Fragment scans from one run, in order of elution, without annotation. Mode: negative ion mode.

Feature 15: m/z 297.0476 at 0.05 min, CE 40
> 297.0482 100
> 281.0155 27
> 264.9849 45
> 149.0100 73
> 104.1260 18
> 73.0796 18

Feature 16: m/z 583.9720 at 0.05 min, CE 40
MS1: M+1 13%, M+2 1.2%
> 508.0696 54
> 302.2879 100
> 225.0894 51
> 117.9827 48
> 59.0241 41
> 54.9915 46

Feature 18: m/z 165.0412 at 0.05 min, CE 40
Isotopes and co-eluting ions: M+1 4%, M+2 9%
> 165.0415 16
> 150.0105 3
> 149.0100 100
> 93.0010 3
> 91.0222 5
> 86.9917 3
> 75.0051 3
> 74.9911 12

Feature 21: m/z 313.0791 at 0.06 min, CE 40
> 300.5554 80
> 212.6734 58
> 208.2644 63
> 150.9093 67
> 147.2718 69
> 118.7225 65
> 101.7567 55
> 93.2340 65
> 91.0223 100
> 66.2825 54
> 64.3562 55
> 59.1368 60
> 54.8174 55

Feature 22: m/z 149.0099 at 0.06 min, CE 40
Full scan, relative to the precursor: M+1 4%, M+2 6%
> 149.0103 100
> 109.1098 23
> 74.9908 29
> 50.9569 24

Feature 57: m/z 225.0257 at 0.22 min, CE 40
> 225.0262 100
> 217.6059 8
> 208.2858 8
> 132.6678 7
> 116.1802 8
> 113.7640 7
> 74.9907 15

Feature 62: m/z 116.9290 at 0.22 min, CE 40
> 116.9290 100
> 100.9258 3
> 99.9261 36

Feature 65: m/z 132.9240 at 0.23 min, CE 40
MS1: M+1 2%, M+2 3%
> 115.9211 100
> 97.7240 7
> 81.4783 6
> 78.8568 7
> 60.3634 6

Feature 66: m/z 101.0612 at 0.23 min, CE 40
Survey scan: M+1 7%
> 101.0611 56
> 101.0054 8
> 100.9806 2
> 100.9340 31
> 100.9263 45
> 99.9261 100

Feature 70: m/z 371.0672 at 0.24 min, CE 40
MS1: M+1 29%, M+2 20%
> 302.3219 18
> 223.0286 100
> 149.0102 42
> 96.9657 18

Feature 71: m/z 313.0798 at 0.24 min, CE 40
> 153.9203 41
> 91.0223 100
> 74.9908 70
> 73.8878 42

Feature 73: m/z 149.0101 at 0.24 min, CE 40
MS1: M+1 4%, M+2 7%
> 149.0103 100
> 134.7218 21
> 103.1182 18
> 72.9407 22
> 65.7565 22

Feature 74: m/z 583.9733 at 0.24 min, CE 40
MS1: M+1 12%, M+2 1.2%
> 360.4359 88
> 334.0878 98
> 130.1989 75
> 117.1495 81
> 101.1453 100
> 66.2822 84
> 60.2447 97
> 53.4528 72

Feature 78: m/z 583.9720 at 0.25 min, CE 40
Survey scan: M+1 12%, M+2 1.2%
> 302.2979 100
> 281.0265 72
> 233.7465 73
> 121.9718 68
> 101.1361 69
> 99.9856 78
> 72.0366 70

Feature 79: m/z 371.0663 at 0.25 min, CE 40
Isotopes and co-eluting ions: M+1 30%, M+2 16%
> 268.0472 11
> 223.0290 100
> 149.0100 43
> 89.0433 26

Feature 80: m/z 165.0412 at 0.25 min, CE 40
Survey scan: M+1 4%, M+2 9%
> 165.0414 14
> 150.0100 4
> 149.0100 100
> 91.0225 5
> 74.9911 10

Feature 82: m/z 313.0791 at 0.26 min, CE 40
> 132.0367 76
> 121.9801 100
> 91.0222 93
> 50.0295 77

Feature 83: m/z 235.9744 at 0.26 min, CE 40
> 89.5015 100
> 76.3805 80

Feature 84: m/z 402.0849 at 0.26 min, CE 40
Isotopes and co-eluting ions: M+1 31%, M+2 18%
> 334.9420 100
> 222.4913 85
> 152.7456 82
> 133.4326 89
> 113.5387 79
> 91.6980 72
> 88.3577 72
> 62.5421 77
> 55.2667 70
> 53.6410 76
> 51.0044 67
> 50.9473 69

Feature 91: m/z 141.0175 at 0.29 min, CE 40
> 92.0887 100
> 90.7218 88
> 75.4760 92
> 68.0474 87

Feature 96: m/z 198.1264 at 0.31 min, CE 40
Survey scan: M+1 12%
> 198.1255 100
> 180.3043 51
> 90.2168 46

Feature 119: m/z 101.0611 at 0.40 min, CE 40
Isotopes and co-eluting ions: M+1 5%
> 101.0611 74
> 100.9341 37
> 100.9263 71
> 99.9262 100

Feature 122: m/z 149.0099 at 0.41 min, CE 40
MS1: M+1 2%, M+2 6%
> 149.0097 100
> 129.9032 28
> 74.9908 37
> 53.0751 27

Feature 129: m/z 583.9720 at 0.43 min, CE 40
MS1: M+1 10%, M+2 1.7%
> 330.1436 92
> 253.2410 93
> 103.0236 100
> 61.9918 93

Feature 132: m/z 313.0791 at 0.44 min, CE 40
> 169.1359 39
> 91.0221 100
> 73.0743 43
> 68.9956 40

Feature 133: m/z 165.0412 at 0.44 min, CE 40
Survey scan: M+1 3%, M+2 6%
> 165.0412 13
> 149.0101 100
> 93.0016 4
> 91.0224 4
> 74.9910 9

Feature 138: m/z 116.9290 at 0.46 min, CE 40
> 116.9292 100
> 113.9294 25
> 104.4367 33
> 99.9258 52

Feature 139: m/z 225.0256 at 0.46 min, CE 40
> 225.0261 100
> 110.5707 8
> 74.9908 11
> 68.2273 6

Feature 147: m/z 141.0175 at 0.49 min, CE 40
> 73.0992 100

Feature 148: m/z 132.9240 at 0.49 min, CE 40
> 117.3541 97
> 95.6728 89
> 60.3890 100
> 59.6607 93

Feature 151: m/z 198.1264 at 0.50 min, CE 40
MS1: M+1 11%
> 154.5590 100
> 83.9178 74
> 60.4913 74
> 51.7756 60

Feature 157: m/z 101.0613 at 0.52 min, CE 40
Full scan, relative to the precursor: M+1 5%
> 101.0611 96
> 100.9550 2
> 100.9339 25
> 100.9262 28
> 99.9262 100

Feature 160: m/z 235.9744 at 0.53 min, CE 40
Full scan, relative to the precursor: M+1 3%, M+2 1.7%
> 235.9745 5
> 208.9511 3
> 191.9846 9
> 59.0139 100

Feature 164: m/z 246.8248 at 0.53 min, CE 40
> 151.7721 69
> 95.6432 68
> 82.4312 71
> 80.1008 84
> 74.8918 100
> 69.8488 84
> 65.9776 66
> 64.8328 64
> 51.2945 57

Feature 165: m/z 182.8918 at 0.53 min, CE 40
> 159.9663 52
> 151.2390 52
> 114.1836 67
> 103.7402 54
> 101.0613 100
> 92.2845 53
> 59.7133 54
> 59.1920 61
> 51.7495 58

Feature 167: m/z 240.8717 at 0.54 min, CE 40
> 82.2234 98
> 73.0753 96
> 68.7917 100
> 66.2505 91
> 57.8171 92

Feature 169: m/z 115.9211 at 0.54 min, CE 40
> 115.9211 100
> 114.1746 2
> 99.9261 28
> 86.5829 1
> 74.1399 2
> 69.8636 2
> 63.3080 2

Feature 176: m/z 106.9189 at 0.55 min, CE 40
> 106.9188 100
> 90.9236 16
> 89.9259 30
> 61.8938 4

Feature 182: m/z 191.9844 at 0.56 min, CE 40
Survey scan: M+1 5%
> 107.9268 6
> 90.9238 3
> 59.0141 100

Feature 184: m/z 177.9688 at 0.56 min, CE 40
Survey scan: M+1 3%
> 177.9678 2
> 151.9528 3
> 91.9317 2
> 91.9214 2
> 90.9238 4
> 59.0140 100

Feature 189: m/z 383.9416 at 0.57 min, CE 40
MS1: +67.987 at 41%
> 313.3763 3
> 302.3043 7
> 297.1992 3
> 235.9740 47
> 234.9748 4
> 207.9799 19
> 193.9643 15
> 177.9691 8
> 118.8611 4
> 107.9263 5
> 96.0077 4
> 90.9235 4
> 59.0140 100

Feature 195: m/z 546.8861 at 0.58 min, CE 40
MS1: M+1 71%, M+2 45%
> 436.8629 58
> 390.2819 53
> 302.3032 59
> 209.8161 58
> 146.1459 51
> 78.0327 47
> 59.0138 100

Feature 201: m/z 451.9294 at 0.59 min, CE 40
> 274.8376 40
> 235.9723 45
> 174.0410 38
> 87.0406 38
> 59.0140 100

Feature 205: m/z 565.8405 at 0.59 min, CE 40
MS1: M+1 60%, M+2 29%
> 392.7268 51
> 341.0072 49
> 302.2950 100
> 298.2910 49

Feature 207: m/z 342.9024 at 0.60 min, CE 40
> 302.2835 100
> 290.1823 34
> 246.8788 32
> 161.9644 33
> 106.9282 31
> 106.9189 40

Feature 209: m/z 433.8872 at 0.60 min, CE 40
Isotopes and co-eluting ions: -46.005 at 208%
> 191.4809 100
> 101.1435 88
> 89.5569 99
> 65.7361 76
> 51.1258 82

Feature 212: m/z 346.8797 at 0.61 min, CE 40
> 302.2943 100
> 211.9310 82
> 169.9197 79
> 59.0139 77
> 59.0059 80

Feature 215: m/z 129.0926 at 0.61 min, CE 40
> 129.0927 100
> 125.8380 66
> 103.7027 67
> 77.2090 69
> 63.3327 57

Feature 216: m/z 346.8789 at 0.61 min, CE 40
> 323.2273 60
> 302.8785 67
> 302.2777 100
> 208.0641 57
> 202.9762 61
> 56.9298 64

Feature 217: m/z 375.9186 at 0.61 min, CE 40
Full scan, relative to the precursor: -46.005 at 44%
> 290.2713 37
> 202.1787 34
> 67.0559 40
> 59.0138 100

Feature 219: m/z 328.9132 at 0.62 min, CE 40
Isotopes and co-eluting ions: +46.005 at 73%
> 328.9141 46
> 315.7527 35
> 302.2878 100
> 207.0784 42

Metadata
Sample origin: Mus musculus
Instrument: Thermo Q Exactive HF hybrid Orbitrap
Study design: Metabolomics of the anterior cingulate cortex of two autism mouse models (Shank3b knockout and FMR1 knockout) compared with their wild-type controls. The design has four mice per genotype plus pooled QC runs.
Material: anterior cingulate cortex
Strain: C57 (wild-type control for Shank3b)
Genotype: wild type
This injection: chromatography: Reversed phase; Thermo Hypersil GOLD aQ (100 x 2.1mm,1.9um); sample source: Anterior Cingulate Cortex
Dataset: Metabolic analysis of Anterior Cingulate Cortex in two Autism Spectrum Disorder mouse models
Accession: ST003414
